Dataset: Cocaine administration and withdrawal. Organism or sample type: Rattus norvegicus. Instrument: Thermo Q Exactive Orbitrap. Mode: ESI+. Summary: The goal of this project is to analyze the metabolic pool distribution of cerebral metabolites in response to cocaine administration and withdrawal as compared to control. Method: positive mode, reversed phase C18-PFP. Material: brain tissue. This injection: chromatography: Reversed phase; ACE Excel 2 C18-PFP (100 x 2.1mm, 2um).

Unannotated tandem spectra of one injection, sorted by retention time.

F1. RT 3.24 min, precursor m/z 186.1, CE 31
dominant (>70%):
110.1, 167.1, 169.0
major (30-70%):
140.2, 168.2
minor (10-30%):
111.1, 123.2, 139.2, 151.1, 157.1

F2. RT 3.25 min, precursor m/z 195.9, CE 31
dominant (>70%):
163.9
trace (<10%):
89.2, 133.1, 137.1, 151.2, 154.2, 167.2, 177.1, 178.1, 179.1

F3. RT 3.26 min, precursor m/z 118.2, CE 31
dominant (>70%):
72.1

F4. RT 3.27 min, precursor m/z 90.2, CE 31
dominant (>70%):
61.9, 72.1
minor (10-30%):
61.0
trace (<10%):
55.9, 57.1, 58.1, 73.2, 90.1

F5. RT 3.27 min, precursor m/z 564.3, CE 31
dominant (>70%):
547.2
trace (<10%):
177.1, 265.1, 309.2, 353.1, 397.2, 441.1, 459.2, 503.3, 529.1

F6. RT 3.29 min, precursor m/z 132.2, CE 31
dominant (>70%):
86.2

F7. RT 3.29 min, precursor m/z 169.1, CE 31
dominant (>70%):
150.2, 151.1
minor (10-30%):
141.1
trace (<10%):
107.1, 109.1, 123.2, 137.0, 140.3

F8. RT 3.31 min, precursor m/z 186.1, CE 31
dominant (>70%):
110.1, 167.0, 169.0
major (30-70%):
139.1, 140.1, 168.2
minor (10-30%):
123.2, 141.1, 157.1, 158.1

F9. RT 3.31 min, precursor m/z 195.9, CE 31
dominant (>70%):
163.9
trace (<10%):
133.2, 149.1, 150.2, 151.1, 154.1, 167.2, 177.0, 178.0, 179.1

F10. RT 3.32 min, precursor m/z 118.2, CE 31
dominant (>70%):
72.1
trace (<10%):
100.0

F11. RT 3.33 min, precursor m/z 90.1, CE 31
dominant (>70%):
61.7, 72.0
trace (<10%):
57.1, 58.1, 59.7, 60.6, 73.0, 90.2

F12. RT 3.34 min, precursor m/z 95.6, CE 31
dominant (>70%):
67.1
minor (10-30%):
67.9, 74.8
trace (<10%):
79.4

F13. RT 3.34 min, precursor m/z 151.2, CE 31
dominant (>70%):
123.1
major (30-70%):
107.1
minor (10-30%):
109.1, 124.2, 132.1, 133.1
trace (<10%):
93.1, 104.1, 122.1, 131.1

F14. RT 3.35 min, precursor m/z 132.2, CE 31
dominant (>70%):
86.2

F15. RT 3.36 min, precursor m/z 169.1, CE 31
dominant (>70%):
151.1
major (30-70%):
150.1
trace (<10%):
107.2, 109.2, 113.2, 123.2, 137.1, 141.1, 152.1

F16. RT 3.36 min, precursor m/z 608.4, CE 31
dominant (>70%):
591.2
trace (<10%):
265.0, 309.2, 353.2, 397.1, 441.0, 485.0, 503.3, 547.3, 573.2

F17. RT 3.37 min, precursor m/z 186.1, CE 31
dominant (>70%):
167.1
major (30-70%):
169.0
minor (10-30%):
110.0, 168.1
trace (<10%):
98.2, 123.2, 139.2, 140.1, 151.1, 170.0

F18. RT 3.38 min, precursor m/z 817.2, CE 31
dominant (>70%):
319.1, 387.2, 583.3, 758.4, 759.0
major (30-70%):
447.2, 584.4, 658.0, 799.3, 800.2

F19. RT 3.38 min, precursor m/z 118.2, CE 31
dominant (>70%):
72.1

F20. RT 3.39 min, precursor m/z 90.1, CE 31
dominant (>70%):
61.9, 72.1
minor (10-30%):
60.7
trace (<10%):
57.1, 58.3, 73.3, 90.2

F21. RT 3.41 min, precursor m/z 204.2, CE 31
dominant (>70%):
186.0
major (30-70%):
158.1
trace (<10%):
169.2, 187.0

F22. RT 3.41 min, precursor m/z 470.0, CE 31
dominant (>70%):
396.1
major (30-70%):
397.2, 425.2, 451.3, 452.2
minor (10-30%):
423.0, 424.2, 450.3, 453.0, 459.9

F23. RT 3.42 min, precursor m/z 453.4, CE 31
dominant (>70%):
435.4
major (30-70%):
436.4
minor (10-30%):
209.2
trace (<10%):
210.3, 226.2, 227.2, 336.3, 337.3, 343.3, 417.4

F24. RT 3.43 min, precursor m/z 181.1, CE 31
dominant (>70%):
134.2
major (30-70%):
133.1
minor (10-30%):
135.1
trace (<10%):
136.2, 149.0, 161.1, 162.0, 163.1

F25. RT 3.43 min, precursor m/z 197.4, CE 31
dominant (>70%):
124.1
minor (10-30%):
179.1, 180.1
trace (<10%):
134.2, 135.1, 152.1, 166.2, 169.2, 170.1, 178.1

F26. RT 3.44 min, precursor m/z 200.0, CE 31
dominant (>70%):
182.1
major (30-70%):
154.0, 183.2
minor (10-30%):
74.1, 125.1, 167.1, 181.1
trace (<10%):
111.2, 124.1, 153.4

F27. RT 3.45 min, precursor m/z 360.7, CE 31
dominant (>70%):
313.3, 317.0, 342.2
major (30-70%):
312.4, 314.2, 315.9
minor (10-30%):
298.3, 301.5, 341.3, 343.3

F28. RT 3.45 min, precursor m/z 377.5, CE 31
dominant (>70%):
359.2, 360.3, 368.8
major (30-70%):
243.2, 268.3, 332.2, 333.2, 334.3
minor (10-30%):
269.3, 358.1

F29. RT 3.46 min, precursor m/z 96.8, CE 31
dominant (>70%):
69.2
major (30-70%):
55.3, 79.1
minor (10-30%):
97.2

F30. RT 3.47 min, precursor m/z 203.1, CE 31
dominant (>70%):
159.1
major (30-70%):
185.1
minor (10-30%):
156.1, 158.2, 184.2
trace (<10%):
143.1, 161.1, 168.1, 174.3, 186.1

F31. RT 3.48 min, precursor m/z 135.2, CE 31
dominant (>70%):
89.1
minor (10-30%):
135.1
trace (<10%):
73.1, 90.2, 93.0, 103.1, 106.0, 107.1, 108.2, 117.0

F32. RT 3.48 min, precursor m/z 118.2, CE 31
dominant (>70%):
72.1
trace (<10%):
100.1

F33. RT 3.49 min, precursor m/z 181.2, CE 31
dominant (>70%):
134.1
major (30-70%):
133.2
minor (10-30%):
135.1
trace (<10%):
132.3, 136.2, 149.1, 161.1, 162.0, 163.0

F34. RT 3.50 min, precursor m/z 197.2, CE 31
dominant (>70%):
124.0, 179.1
major (30-70%):
164.1, 165.0, 178.1
minor (10-30%):
135.2, 154.0, 163.1, 169.1, 180.1

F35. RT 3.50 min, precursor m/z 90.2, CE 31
dominant (>70%):
72.1
major (30-70%):
61.4, 62.1
trace (<10%):
57.2, 58.3, 60.3, 71.0, 73.1, 90.0

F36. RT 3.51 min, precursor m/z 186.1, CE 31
dominant (>70%):
167.0, 169.1
major (30-70%):
110.1, 168.3
minor (10-30%):
111.1, 123.2, 139.1, 140.1, 157.2, 170.0

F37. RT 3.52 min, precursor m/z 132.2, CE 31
dominant (>70%):
86.2

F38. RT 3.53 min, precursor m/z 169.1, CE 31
dominant (>70%):
150.2, 151.1
minor (10-30%):
137.0
trace (<10%):
107.2, 109.2, 123.2, 141.2, 152.1

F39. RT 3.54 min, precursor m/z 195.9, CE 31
dominant (>70%):
163.9
trace (<10%):
137.1, 149.1, 151.1, 154.0, 167.1, 177.1, 178.1, 179.0, 181.8

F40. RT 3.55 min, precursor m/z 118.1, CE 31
dominant (>70%):
72.1
trace (<10%):
100.1

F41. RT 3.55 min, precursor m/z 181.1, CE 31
dominant (>70%):
134.1
major (30-70%):
133.1
minor (10-30%):
135.1, 149.0
trace (<10%):
121.2, 132.2, 152.1, 161.0, 162.0, 163.1

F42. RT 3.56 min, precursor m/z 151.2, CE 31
dominant (>70%):
107.1, 123.1
minor (10-30%):
109.1, 132.1, 133.2
trace (<10%):
93.2, 104.2, 122.3, 124.1, 131.1

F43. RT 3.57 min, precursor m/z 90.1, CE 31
dominant (>70%):
62.1, 72.1
major (30-70%):
61.5
trace (<10%):
58.1, 60.1, 73.2, 90.2

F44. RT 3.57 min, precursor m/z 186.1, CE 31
dominant (>70%):
110.1, 167.1, 169.0
major (30-70%):
168.2
minor (10-30%):
123.1, 139.1, 140.2, 151.2, 157.2, 158.1

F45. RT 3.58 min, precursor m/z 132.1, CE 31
dominant (>70%):
86.1

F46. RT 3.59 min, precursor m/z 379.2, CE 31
dominant (>70%):
362.1, 370.6
trace (<10%):
244.2, 245.2, 258.1, 273.5, 317.4, 360.2, 361.0, 371.3

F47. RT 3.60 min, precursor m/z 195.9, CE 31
dominant (>70%):
163.9
trace (<10%):
89.1, 133.1, 151.0, 154.2, 167.1, 168.1, 177.1, 178.1, 179.1

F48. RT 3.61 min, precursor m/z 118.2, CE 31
dominant (>70%):
72.1

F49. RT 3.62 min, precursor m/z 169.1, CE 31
dominant (>70%):
150.1, 151.1
trace (<10%):
107.2, 109.2, 123.2, 125.1, 137.0, 140.2, 141.2, 152.2

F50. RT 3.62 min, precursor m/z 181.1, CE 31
dominant (>70%):
134.1
major (30-70%):
133.1
minor (10-30%):
135.1, 149.0
trace (<10%):
136.1, 152.1, 160.9, 162.0, 163.1, 164.1

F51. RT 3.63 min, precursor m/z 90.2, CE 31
dominant (>70%):
72.1
major (30-70%):
61.5, 62.2
trace (<10%):
57.2, 58.1, 59.1, 60.5, 69.1, 90.1

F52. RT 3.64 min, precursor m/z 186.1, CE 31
dominant (>70%):
167.1, 169.0
major (30-70%):
110.1, 168.3
minor (10-30%):
123.1, 139.1, 140.2, 141.1, 151.1, 157.0

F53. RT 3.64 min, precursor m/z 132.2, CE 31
dominant (>70%):
86.2

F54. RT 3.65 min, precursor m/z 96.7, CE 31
dominant (>70%):
55.1, 69.0, 79.1
minor (10-30%):
97.0
trace (<10%):
67.2

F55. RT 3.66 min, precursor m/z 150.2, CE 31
dominant (>70%):
131.1, 132.1
major (30-70%):
107.1, 123.2, 133.1
minor (10-30%):
121.0, 122.1, 130.0, 150.2
trace (<10%):
109.2

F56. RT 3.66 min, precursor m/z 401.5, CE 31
dominant (>70%):
392.7
major (30-70%):
384.3
trace (<10%):
251.1, 251.8, 273.6, 295.6, 339.5, 354.0, 355.1, 356.2

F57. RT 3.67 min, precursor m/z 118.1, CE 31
dominant (>70%):
72.1
trace (<10%):
100.2

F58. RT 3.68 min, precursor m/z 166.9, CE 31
dominant (>70%):
120.1, 135.0, 149.1
major (30-70%):
150.1
minor (10-30%):
107.1, 121.1, 138.2, 139.2, 148.1
trace (<10%):
123.1

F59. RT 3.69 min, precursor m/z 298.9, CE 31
dominant (>70%):
150.1
trace (<10%):
212.0

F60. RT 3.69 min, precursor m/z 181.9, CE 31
dominant (>70%):
134.1
major (30-70%):
133.2, 135.1
trace (<10%):
136.1, 140.2, 149.0, 150.1, 162.0, 163.1, 164.1

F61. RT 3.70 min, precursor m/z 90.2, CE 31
dominant (>70%):
62.0, 72.1
minor (10-30%):
61.3
trace (<10%):
57.0, 59.2, 60.5, 73.1, 90.1

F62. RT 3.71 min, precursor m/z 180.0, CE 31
dominant (>70%):
161.1
major (30-70%):
133.1, 134.1, 162.1, 163.1
minor (10-30%):
119.1, 121.2
trace (<10%):
132.1, 151.1, 152.1

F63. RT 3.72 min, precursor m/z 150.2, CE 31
dominant (>70%):
131.1, 132.1
minor (10-30%):
122.1, 123.1, 130.2, 133.1, 150.0
trace (<10%):
107.2, 121.1, 148.1

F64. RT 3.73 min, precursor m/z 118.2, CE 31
dominant (>70%):
72.1
trace (<10%):
100.1

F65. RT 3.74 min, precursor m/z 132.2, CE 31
dominant (>70%):
86.1

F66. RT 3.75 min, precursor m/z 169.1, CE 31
dominant (>70%):
150.1, 151.1
minor (10-30%):
137.0, 141.1
trace (<10%):
107.2, 109.2, 123.1, 125.1, 140.3, 152.2

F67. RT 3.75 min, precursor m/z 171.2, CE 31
dominant (>70%):
89.1
minor (10-30%):
72.1
trace (<10%):
124.1, 135.1, 139.1, 152.1, 153.1

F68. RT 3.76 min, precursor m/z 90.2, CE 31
dominant (>70%):
62.0, 72.2
minor (10-30%):
60.9
trace (<10%):
56.8, 58.2, 59.1, 60.1, 71.5, 73.2, 90.2

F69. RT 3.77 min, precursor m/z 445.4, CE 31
dominant (>70%):
428.3
major (30-70%):
436.7
trace (<10%):
229.6, 251.5, 265.3, 273.5, 295.5, 317.6, 392.7, 414.8

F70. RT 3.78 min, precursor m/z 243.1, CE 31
dominant (>70%):
172.1
major (30-70%):
198.1, 200.1
minor (10-30%):
199.3, 216.1, 226.1, 243.1
trace (<10%):
173.2, 201.1, 225.3

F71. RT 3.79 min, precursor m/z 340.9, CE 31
dominant (>70%):
171.1
trace (<10%):
127.1, 156.2, 295.0, 297.2, 298.2, 310.2, 311.2, 322.2, 323.2

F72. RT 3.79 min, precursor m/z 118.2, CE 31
dominant (>70%):
72.1

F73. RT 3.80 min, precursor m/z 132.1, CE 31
dominant (>70%):
86.2

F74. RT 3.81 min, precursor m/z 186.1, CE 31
dominant (>70%):
110.0, 167.0, 169.0
major (30-70%):
168.2
minor (10-30%):
123.1, 139.1, 140.1, 141.1, 151.1, 157.1

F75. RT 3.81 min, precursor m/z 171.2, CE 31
dominant (>70%):
89.1
minor (10-30%):
72.1
trace (<10%):
90.2, 125.1, 135.1, 152.1, 153.1

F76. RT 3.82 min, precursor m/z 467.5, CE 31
dominant (>70%):
450.3
major (30-70%):
458.7
minor (10-30%):
273.7
trace (<10%):
229.7, 251.5, 295.7, 317.5, 414.7, 436.8, 449.7

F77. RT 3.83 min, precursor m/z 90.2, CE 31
dominant (>70%):
62.0, 72.1
minor (10-30%):
61.1
trace (<10%):
57.2, 58.3, 59.1, 73.2, 90.2

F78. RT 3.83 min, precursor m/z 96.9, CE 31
dominant (>70%):
69.1, 79.1
minor (10-30%):
55.1, 67.1

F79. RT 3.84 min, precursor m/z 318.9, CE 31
dominant (>70%):
300.2, 301.2
major (30-70%):
272.2, 273.2
minor (10-30%):
167.2, 299.2
trace (<10%):
150.3, 246.3, 286.3, 302.2

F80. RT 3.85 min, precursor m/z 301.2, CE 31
dominant (>70%):
134.1
major (30-70%):
133.1
trace (<10%):
135.2, 270.3, 271.2

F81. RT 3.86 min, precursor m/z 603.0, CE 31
dominant (>70%):
302.1
major (30-70%):
301.1, 303.1
trace (<10%):
331.1, 434.3, 557.4, 559.5, 573.3, 583.0, 584.1

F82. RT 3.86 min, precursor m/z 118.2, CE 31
dominant (>70%):
72.1
trace (<10%):
100.1

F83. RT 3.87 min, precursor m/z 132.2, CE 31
dominant (>70%):
86.2

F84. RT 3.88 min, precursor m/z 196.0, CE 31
dominant (>70%):
150.1
major (30-70%):
164.0
minor (10-30%):
163.3
trace (<10%):
149.1, 177.2, 178.1, 179.2

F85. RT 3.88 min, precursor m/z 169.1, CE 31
dominant (>70%):
150.1, 151.1
minor (10-30%):
136.9, 141.2
trace (<10%):
107.1, 109.2, 123.1, 125.1, 133.2, 152.1

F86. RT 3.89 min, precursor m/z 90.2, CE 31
dominant (>70%):
62.1, 72.1
minor (10-30%):
61.3
trace (<10%):
58.2, 59.4, 60.5, 73.1, 90.2

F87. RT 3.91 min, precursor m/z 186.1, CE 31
dominant (>70%):
110.2, 167.1, 169.0
major (30-70%):
168.2
minor (10-30%):
123.2, 139.1, 140.1, 151.2, 154.1, 157.1

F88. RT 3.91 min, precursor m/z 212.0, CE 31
dominant (>70%):
193.1, 194.0
major (30-70%):
149.1, 166.1, 195.1
minor (10-30%):
167.0, 169.0, 177.2, 179.1, 183.1

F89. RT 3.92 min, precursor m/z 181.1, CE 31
dominant (>70%):
134.1
major (30-70%):
133.2, 149.0
minor (10-30%):
135.1
trace (<10%):
132.3, 152.2, 160.9, 162.1, 163.1, 164.2

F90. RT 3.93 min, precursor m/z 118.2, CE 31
dominant (>70%):
72.1

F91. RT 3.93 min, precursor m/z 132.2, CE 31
dominant (>70%):
86.2

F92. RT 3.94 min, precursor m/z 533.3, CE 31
dominant (>70%):
516.3
minor (10-30%):
229.7, 251.5, 273.5, 295.5, 480.9, 502.8
trace (<10%):
221.0, 265.1, 317.5

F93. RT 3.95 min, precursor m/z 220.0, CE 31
dominant (>70%):
202.1
major (30-70%):
203.1
minor (10-30%):
126.1, 201.1
trace (<10%):
173.1, 175.1, 177.2, 187.0, 188.1, 191.1

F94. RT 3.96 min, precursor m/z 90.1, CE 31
dominant (>70%):
62.0, 72.1
minor (10-30%):
61.0
trace (<10%):
57.1, 58.2, 59.2, 73.1, 90.1

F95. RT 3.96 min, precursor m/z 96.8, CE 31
dominant (>70%):
69.1, 79.2
major (30-70%):
55.1
minor (10-30%):
66.8

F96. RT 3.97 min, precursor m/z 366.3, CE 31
dominant (>70%):
320.3
minor (10-30%):
321.3
trace (<10%):
229.2, 246.3, 264.2, 292.2, 293.3, 305.2, 322.3, 323.4

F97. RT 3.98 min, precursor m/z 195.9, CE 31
dominant (>70%):
164.0
minor (10-30%):
163.3
trace (<10%):
134.1, 135.1, 150.1, 151.0, 154.2, 177.1, 178.1, 179.0

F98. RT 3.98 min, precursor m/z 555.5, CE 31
dominant (>70%):
538.4
minor (10-30%):
221.1, 229.6, 251.6, 273.5, 295.4, 502.9, 524.6, 537.7
trace (<10%):
317.5

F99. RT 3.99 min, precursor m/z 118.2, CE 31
dominant (>70%):
72.1
trace (<10%):
100.1

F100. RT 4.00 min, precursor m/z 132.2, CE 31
dominant (>70%):
86.1
